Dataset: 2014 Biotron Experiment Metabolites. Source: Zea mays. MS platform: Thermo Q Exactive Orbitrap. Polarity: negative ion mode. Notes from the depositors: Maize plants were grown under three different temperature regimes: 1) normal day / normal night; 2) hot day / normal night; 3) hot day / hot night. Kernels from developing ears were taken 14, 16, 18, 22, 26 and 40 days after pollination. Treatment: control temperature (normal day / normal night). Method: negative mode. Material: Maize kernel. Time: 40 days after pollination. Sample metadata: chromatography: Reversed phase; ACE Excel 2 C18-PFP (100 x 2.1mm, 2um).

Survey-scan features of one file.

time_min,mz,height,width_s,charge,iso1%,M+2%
11.87,311.1863,7.6e4,4,1,24,-
11.87,112.9598,3.0e4,5,-,-,-
11.88,193.0868,1.0e5,5,1,14,-
11.88,75.0080,7.0e4,4,-,-,-
11.88,112.8602,3.3e4,3,-,-,-
11.89,112.9723,9.2e4,4,-,-,-
11.89,90.9935,4.7e4,4,-,-,-
11.91,331.0423,7.6e4,6,-,-,-
11.91,112.9541,5.5e4,5,-,-,-
11.92,325.2020,4.9e4,26,-,-,-
11.92,92.0065,2.3e5,34,-,-,-
11.93,113.0163,5.2e4,5,-,-,-
11.93,313.1651,4.4e4,5,-,-,-
11.94,96.9597,2.0e5,10,-,-,-
11.95,187.1339,1.0e5,9,-,-,-
11.95,255.1211,3.1e4,7,-,-,-
11.97,142.9960,5.3e4,210,-,-,-
11.97,113.0106,2.8e4,3,-,-,-
11.98,182.9774,3.7e4,251,-,-,-
11.98,285.2068,9.0e4,6,1,18,-
11.98,287.2228,4.8e4,6,-,-,-
11.99,75.0080,7.9e4,10,-,-,-
12.00,307.1547,3.9e4,4,-,-,-
12.01,308.9160,3.8e4,164,-,-,-
12.02,89.0240,1.6e5,29,-,-,-
12.03,113.0171,5.3e4,5,-,-,-
12.03,593.2717,4.9e4,4,1,32,-
12.03,241.1444,3.4e4,13,-,-,-
12.03,305.0815,3.1e4,6,-,-,-
12.05,96.9597,1.7e5,2,-,-,-
12.05,231.1599,3.7e4,15,-,-,-
12.06,296.9972,4.7e4,5,-,-,-
12.06,90.9798,3.0e4,28,-,-,-
12.08,285.1165,8.3e4,5,1,14,-
12.08,350.2461,3.3e4,4,-,-,-
12.08,112.8600,3.2e4,3,-,-,-
12.09,113.1101,3.7e4,3,-,-,-
12.09,360.2750,3.1e5,4,1,23,4
12.10,201.1492,4.6e4,5,-,-,-
12.11,96.9597,1.9e5,15,-,-,-
12.11,257.1753,5.4e4,5,-,-,-
12.12,75.0080,7.5e4,6,-,-,-
12.12,473.1812,3.3e4,5,1,33,-
12.13,238.9317,1.6e5,282,-,-,-
12.13,146.9610,1.0e5,48,-,-,-
12.13,287.2230,9.2e4,4,1,12,-
12.15,92.0065,2.1e5,12,-,-,-
12.15,142.9816,5.4e4,27,-,-,-
12.17,112.9724,9.6e4,17,-,-,-
12.18,279.1601,6.0e4,5,1,27,-
12.20,177.0918,9.4e4,5,1,13,-
12.20,497.1385,5.2e4,4,-,-,-
12.20,351.1337,3.1e4,4,-,-,-
12.21,429.1496,2.0e5,4,1,25,-
12.21,236.1049,8.2e4,5,1,16,-
12.21,312.2262,7.4e4,12,-,-,-
12.21,220.1456,3.8e4,5,-,-,-
12.21,273.2071,3.6e4,5,-,-,-
12.21,329.1522,3.5e4,4,-,-,-
12.21,356.2439,3.3e4,9,-,-,-
12.21,193.9069,3.0e4,2,-,-,-
12.21,221.1539,7.0e4,4,1,16,-
12.22,395.2430,8.5e4,5,1,29,-
12.22,236.1418,3.7e4,5,-,-,-
12.22,379.2093,6.7e4,11,1,28,-
12.24,360.2750,1.9e5,6,1,23,-
12.25,98.9554,6.4e4,133,-,-,-
12.25,285.2068,1.3e5,7,1,16,-
12.26,163.0397,7.2e4,4,-,-,-
12.26,353.1943,2.9e4,6,-,-,-
12.27,75.0080,7.2e4,13,-,-,-
12.27,309.2067,7.9e4,7,1,24,-
12.28,377.1585,9.3e4,5,1,20,-
12.28,380.9765,7.1e4,11,-,-,-
12.30,207.1385,8.1e4,7,1,14,-
12.30,129.0194,3.7e4,21,-,-,-
12.30,117.9287,5.3e4,315,-,-,-
12.31,588.8964,3.5e4,112,-,-,-
12.32,661.2746,4.6e4,16,1,38,-
12.32,533.3485,4.1e4,4,-,-,-
12.35,87.0082,2.0e5,31,-,-,-
12.35,140.9861,1.3e5,48,-,-,-
12.35,112.9531,5.7e4,6,-,-,-
12.35,358.2596,3.6e4,5,-,-,-
12.37,96.9597,1.8e5,8,-,-,-
12.37,91.0260,3.2e4,26,-,-,-
12.37,355.2098,3.0e4,5,-,-,-
12.38,287.2229,1.6e5,5,1,21,-
12.38,142.9816,5.4e4,6,-,-,-
12.40,721.3647,1.9e5,4,1,40,14
12.40,317.9511,5.5e4,197,-,-,-
12.40,789.3542,5.0e4,3,1,35,-
12.40,252.0874,3.0e4,5,-,-,-
12.41,140.9861,1.2e5,5,-,-,-
12.42,323.1494,8.3e4,5,1,21,-
12.43,93.0075,1.1e5,32,-,-,-
12.43,75.0080,6.9e4,4,-,-,-
12.43,455.2417,3.6e4,6,1,29,-
12.43,355.1764,3.1e4,7,-,-,-
12.43,663.2751,1.7e5,4,1,37,11
12.43,368.9765,1.0e5,9,-,-,-
12.43,731.2650,6.3e4,3,1,40,-
12.44,412.9664,2.3e5,10,1,13,-
12.44,435.2966,8.1e4,4,1,24,-
12.44,424.0311,2.9e4,6,-,-,-
12.44,475.0290,2.4e5,7,1,29,-
12.44,397.0117,9.1e4,7,1,18,37
12.44,343.2118,5.5e4,5,1,20,-
12.46,96.9597,1.7e5,3,-,-,-
12.46,91.0028,1.7e5,1,-,-,-
12.47,536.2992,5.2e4,4,1,26,-
12.48,250.9646,4.3e4,165,-,-,-
12.48,75.0080,6.3e4,3,-,-,-
12.49,185.1180,5.9e4,8,-,-,-
12.50,96.9597,1.7e5,2,-,-,-
12.50,285.2067,1.5e5,5,1,20,-
12.51,353.1944,3.9e4,4,-,-,-
12.51,281.0620,7.0e4,5,-,-,-
12.52,287.2229,1.6e5,4,1,16,-
12.52,277.1808,3.7e4,4,-,-,-
12.52,301.2377,3.5e4,4,-,-,-
12.52,355.2097,3.1e4,5,-,-,-
12.53,113.0167,6.0e4,13,-,-,-
12.53,346.9940,3.1e4,4,-,-,-
12.53,285.0766,3.0e4,5,-,-,-
12.54,474.2618,5.2e4,4,1,23,-
12.54,381.2257,8.1e4,5,1,20,-
12.55,96.9597,1.7e5,7,-,-,-
12.56,112.9542,5.7e4,8,-,-,-
12.56,358.2596,4.2e4,7,1,26,-
12.57,721.3648,1.6e5,4,1,42,12
12.57,789.3542,4.0e4,4,1,33,-
12.57,505.2573,8.4e4,5,1,30,-
12.58,455.2418,3.1e4,5,-,-,-
12.59,663.2750,5.0e4,4,-,-,-
12.59,595.2880,3.0e5,4,1,33,-
12.60,271.1915,4.9e4,7,-,-,-
12.60,377.1584,6.3e4,5,1,22,-
12.60,113.0174,5.8e4,8,-,-,-
12.60,481.0417,4.0e4,4,1,43,-
12.61,317.0120,4.0e4,5,-,-,-
12.62,140.9861,1.3e5,25,-,-,-
12.62,112.9534,5.9e4,3,-,-,-
12.62,90.9806,3.0e4,1,-,-,-
12.64,420.2504,9.1e4,5,1,27,-
12.64,488.2372,3.7e4,5,1,30,-
12.65,90.9800,2.9e4,8,-,-,-
12.65,249.1493,5.8e4,6,1,23,-
12.65,241.1443,3.5e4,5,-,-,-
12.66,476.2790,6.2e4,6,1,34,-
12.66,201.1492,3.9e4,11,-,-,-
12.67,96.9597,1.7e5,5,-,-,-
12.69,474.2617,1.5e5,4,1,29,-
12.69,542.2498,6.2e4,5,-,-,-
12.69,285.2067,1.4e5,9,1,18,-
12.69,98.9554,6.9e4,23,-,-,-
12.69,142.9817,6.5e4,14,-,-,-
12.69,353.1942,3.4e4,8,-,-,-
12.70,520.2669,1.8e5,5,1,27,-
12.71,307.1158,1.2e5,5,1,16,-
12.71,112.9725,8.0e4,3,-,-,-
12.71,195.1388,3.8e4,5,-,-,-
12.71,481.2567,2.8e4,4,-,-,-
12.72,112.8601,3.0e4,4,-,-,-
12.73,111.0199,1.5e5,110,1,6,-
12.74,309.2067,1.4e5,6,1,23,-
12.75,96.9597,1.7e5,5,-,-,-
12.76,512.2989,6.3e4,6,1,31,-
12.76,215.1651,5.9e4,6,1,19,-
12.77,358.2597,3.5e4,5,-,-,-
12.78,193.0868,2.9e4,8,-,-,-
12.78,379.1737,4.0e4,5,-,-,-
12.78,183.9917,3.3e4,118,-,-,-
12.79,93.0075,1.0e5,22,-,-,-
12.79,75.0080,7.0e4,1,-,-,-
12.79,298.1561,5.4e4,10,-,-,-
12.79,401.1223,1.5e5,5,1,16,-
12.80,87.0082,1.7e5,6,-,-,-
12.80,197.1182,3.2e4,6,-,-,-
12.80,112.9542,5.4e4,4,-,-,-
12.81,469.1097,4.8e4,6,-,-,-
12.82,859.3573,7.2e4,4,-,-,-
12.82,791.3675,2.6e5,4,1,41,13
12.83,96.9597,1.6e5,6,-,-,-
12.83,450.2621,3.4e4,4,-,-,-
12.83,713.3509,3.1e4,4,1,37,33
12.83,860.3581,3.3e4,5,-,-,-
12.84,271.1915,4.4e4,6,-,-,-
12.84,388.3071,4.0e4,3,-,-,-
12.84,481.2567,3.7e4,5,-,-,-
12.85,630.3019,2.1e5,5,1,29,-
12.85,75.0080,6.7e4,5,-,-,-
12.85,698.2900,6.6e4,6,1,33,-
12.85,239.1648,3.3e4,6,-,-,-
12.85,89.0240,1.7e5,15,-,-,-
12.86,520.2670,2.7e5,5,1,27,8
12.86,505.1507,5.4e4,34,1,32,-
12.86,407.1680,3.4e4,5,-,-,-
12.86,329.1522,2.9e4,4,-,-,-
12.86,87.0082,1.9e5,43,-,-,-
12.86,459.2016,1.5e5,5,1,32,-
12.86,287.2229,9.6e4,6,1,20,-
12.86,337.1187,6.7e4,29,-,-,-
12.86,542.2499,5.5e4,5,1,35,-
12.86,497.1383,5.1e4,5,1,25,-
12.86,351.1338,2.9e4,3,-,-,-
12.87,429.1495,1.8e5,5,1,23,-
12.87,449.1743,4.5e4,5,1,29,38
12.87,283.1914,2.9e4,16,-,-,-
12.88,519.2162,3.1e4,4,-,-,-
12.89,383.2406,2.9e5,5,1,19,-
12.89,451.2287,8.5e4,4,1,23,-
12.90,285.2068,1.4e5,6,1,15,-
12.90,550.3152,2.9e4,5,-,-,-
12.91,112.9724,8.5e4,9,-,-,-
12.92,430.9726,7.6e4,8,1,12,-
12.92,571.2877,7.1e4,3,1,29,-
12.93,140.9861,1.3e5,2,-,-,-
12.93,597.3046,1.2e5,5,1,35,-
12.93,358.2598,7.7e4,6,1,25,-
12.94,362.2910,4.5e4,5,-,-,-
12.97,96.9597,1.7e5,9,-,-,-
12.97,307.1911,3.4e4,4,-,-,-
12.97,238.0719,3.4e4,4,-,-,-
12.97,214.0507,6.0e4,5,1,20,-
12.98,281.0620,2.5e5,6,-,-,-
12.99,365.1395,4.2e4,7,-,-,-
12.99,544.2647,2.2e5,4,1,31,6
13.00,612.2522,6.7e4,3,1,31,-
13.00,90.9937,4.1e4,8,-,-,-
13.00,538.3150,1.7e5,6,1,30,-
13.00,140.9861,1.4e5,8,-,-,-
13.01,249.1493,7.6e4,5,-,-,-
13.01,282.0662,3.6e4,6,-,-,-
13.01,606.3011,3.6e4,6,1,28,-
13.02,791.3676,2.5e5,4,1,41,14
13.02,859.3575,6.5e4,5,1,49,-
13.02,713.3511,3.9e4,4,1,30,30
13.03,277.1440,1.3e5,7,1,17,-
13.03,428.3370,1.1e5,4,1,27,-
13.03,249.1129,4.2e4,5,-,-,-
13.05,643.2481,4.0e4,6,-,-,-
13.05,576.2633,3.9e4,6,-,-,-
13.06,383.2406,2.5e5,5,1,24,4
13.06,263.1649,8.9e4,6,1,17,-
13.07,92.0065,2.1e5,16,-,-,-
13.07,451.2286,7.3e4,5,1,26,-
13.09,327.2178,1.9e5,12,1,23,-
13.09,295.1549,1.3e5,4,1,16,-
13.09,395.2049,5.5e4,7,-,-,-
13.10,112.9599,3.6e4,3,-,-,-
13.10,819.5268,9.8e4,79,1,55,-
13.10,303.0264,3.0e4,4,-,-,-
13.10,307.1908,2.9e4,5,-,-,-
13.12,112.9724,7.7e4,10,-,-,-
13.15,680.2413,5.0e4,3,-,-,-
13.15,431.2204,3.8e4,12,-,-,-
13.15,627.2992,3.2e4,3,1,36,-
13.15,612.2528,1.5e5,4,1,29,-
13.15,559.3108,1.4e5,4,1,34,4
13.15,279.1635,3.1e4,7,-,-,-
13.18,575.2609,1.3e5,5,1,30,4
13.18,111.0069,5.5e4,55,-,-,-
13.18,699.3819,7.0e4,5,1,36,-
13.19,173.9260,3.2e4,68,-,-,-
13.19,112.9725,6.3e4,2,-,-,-
13.20,447.1968,3.8e4,5,1,17,-
13.20,91.0259,3.0e4,5,-,-,-
13.20,379.2094,1.4e5,6,1,21,-
13.20,179.0558,1.0e5,416,-,-,-
13.20,314.2414,3.4e4,6,-,-,-
13.20,381.2259,3.3e4,6,-,-,-
13.21,293.2121,8.1e4,6,1,19,-
13.22,377.1618,1.2e5,5,1,19,-
13.22,112.9538,5.5e4,2,-,-,-
13.22,90.9802,3.1e4,6,-,-,-
13.26,361.1635,9.1e4,7,1,24,-
13.26,142.9817,8.5e4,43,-,-,-
13.27,96.9597,1.4e5,7,-,-,-
13.27,310.2105,2.9e4,8,-,-,-
13.28,266.1028,1.6e5,5,1,15,-
13.28,285.2067,7.5e4,7,-,-,-
13.28,292.0799,3.0e4,4,-,-,-
13.29,89.0240,1.7e5,8,-,-,-
13.30,144.9234,5.4e4,184,-,-,-
13.31,559.3119,5.3e4,4,1,36,-
13.32,295.2271,1.5e5,7,1,20,-
13.33,836.2792,6.3e4,7,-,-,-
13.33,702.3119,3.8e4,7,-,-,-
13.33,275.1689,2.9e4,13,-,-,-
13.34,504.3093,6.5e4,6,-,-,-
13.34,239.0669,3.4e4,4,-,-,-
13.34,279.1634,1.3e5,6,1,15,-
13.34,556.2980,6.2e4,6,1,34,-
13.34,413.1556,4.0e4,4,-,-,-
13.34,100.9333,3.9e4,142,-,-,-
13.34,690.2754,3.5e4,7,1,38,-
13.35,622.2890,8.6e4,6,1,34,32
13.35,277.1808,7.5e4,5,-,-,-
13.35,796.5129,4.8e4,4,1,42,-
13.35,356.2438,4.4e4,4,-,-,-
13.36,768.2933,1.6e5,7,1,39,10
13.36,554.3009,1.9e5,6,1,29,-
13.36,89.0240,1.6e5,8,-,-,-
13.36,616.3015,5.5e4,7,1,31,-
13.37,504.3023,4.8e4,5,-,-,-
13.37,837.2835,2.9e4,6,-,-,-
13.37,113.0105,2.8e4,7,-,-,-
13.38,313.2386,2.6e5,7,1,22,-
13.38,421.1882,6.0e4,5,-,-,-
13.38,381.2259,5.1e4,6,-,-,-
13.38,452.2782,1.0e5,5,1,27,-
13.40,308.0752,8.0e4,5,1,21,-
13.40,699.3822,7.7e4,4,-,-,-
13.40,262.0691,4.6e4,5,-,-,-
13.40,389.1722,4.1e4,4,-,-,-
13.41,700.3838,3.1e4,3,-,-,-
13.43,271.2275,5.0e4,10,-,-,-
13.43,113.0177,5.3e4,8,-,-,-
13.43,91.0264,2.9e4,4,-,-,-
13.44,93.0075,9.7e4,96,-,-,-
13.44,112.9544,5.2e4,9,-,-,-
13.44,90.9937,4.0e4,27,-,-,-
13.45,112.9722,7.7e4,16,-,-,-
13.45,397.2267,2.9e5,5,1,21,3
13.45,211.1336,3.2e4,5,-,-,-
13.47,140.9861,1.6e5,35,-,-,-
13.47,465.2141,3.1e4,5,-,-,-
13.48,421.2270,6.9e4,5,1,25,-
13.51,89.0240,1.5e5,1,-,-,-
13.51,441.2531,1.4e5,4,1,22,-
13.51,112.9532,5.4e4,5,-,-,-
13.51,485.2778,8.3e4,11,1,21,-
13.52,300.1239,4.4e4,5,-,-,-
13.54,379.1552,8.8e4,9,1,19,-
13.54,75.0081,6.7e4,9,-,-,-
13.55,480.9696,3.0e4,12,-,-,-
13.57,544.9668,2.0e5,15,-,-,-
13.57,520.2646,1.7e5,5,1,29,-
13.57,87.0082,1.6e5,5,-,-,-
13.57,588.2529,5.4e4,5,1,31,-
13.57,89.0240,1.6e5,12,-,-,-
13.59,545.9697,2.8e4,11,-,-,-
13.60,96.9597,1.4e5,21,-,-,-
13.60,478.2939,7.3e4,4,1,27,-
13.60,309.2067,2.2e5,15,-,-,-
13.61,269.2117,8.8e4,5,1,20,-
13.61,98.9554,8.2e4,62,-,-,-
13.61,283.1914,4.5e4,7,-,-,-
13.61,821.5395,5.0e4,83,-,-,-
13.61,377.1943,3.2e4,7,-,-,-
13.63,551.2594,1.5e5,6,1,25,-
13.63,310.2102,3.9e4,16,1,17,-
13.63,619.2482,4.1e4,7,1,39,-
13.64,416.3380,4.1e4,5,-,-,-
13.64,90.9936,3.7e4,3,-,-,-
13.65,92.0065,2.1e5,30,-,-,-
13.65,345.1316,1.5e5,5,1,19,-
13.66,413.1197,4.0e4,4,-,-,-
13.66,140.9861,1.5e5,5,-,-,-
13.66,343.2851,3.4e4,5,-,-,-
13.67,629.3161,4.8e4,4,1,30,-
13.67,530.3039,4.1e4,5,-,-,-
13.68,327.1968,9.4e4,4,1,23,-
13.68,190.0156,3.5e4,8,-,-,-
13.69,529.3009,1.1e5,4,-,-,-
13.70,247.1335,7.6e4,5,-,-,-
13.70,431.2018,6.5e4,7,1,20,-
13.70,509.2884,5.9e4,12,1,35,-
13.70,569.2108,2.9e4,12,-,-,-
13.71,363.2149,1.3e5,9,1,26,-
13.71,501.2243,7.7e4,12,-,-,-
13.73,308.9157,2.9e4,25,-,-,-
13.74,267.1961,4.5e4,6,-,-,-
13.75,259.0353,8.3e4,5,1,18,-
13.76,89.0240,1.5e5,1,-,-,-
13.76,323.1896,6.8e4,4,1,17,-
13.77,87.0082,1.5e5,11,-,-,-
13.77,197.9628,4.4e4,65,-,-,-
13.77,91.0125,4.3e4,6,-,-,-
13.77,478.2939,6.7e4,5,-,-,-
13.77,256.0980,5.4e4,4,1,19,-
13.78,140.9861,1.7e5,4,-,-,-
13.79,112.9723,7.1e4,13,-,-,-
13.79,112.9987,2.6e5,46,1,2,-
13.80,89.0240,1.6e5,4,-,-,-
13.80,142.9817,9.9e4,26,-,-,-
13.80,381.2257,5.7e4,7,-,-,-
13.81,140.9861,1.4e5,2,-,-,-
13.84,676.3041,1.9e5,6,1,35,9
13.84,87.0082,1.3e5,4,-,-,-
13.84,744.2935,7.0e4,6,1,28,-
13.84,561.3267,1.7e5,5,1,31,8
13.84,140.9861,1.5e5,3,-,-,-
13.84,598.2890,3.1e4,5,-,-,-
13.85,530.3017,7.1e4,9,1,32,30
13.85,144.9771,5.0e4,29,-,-,-
13.86,411.0312,1.8e5,8,-,-,-
13.87,478.0263,3.9e4,7,-,-,-
13.87,271.2276,3.2e4,6,-,-,-
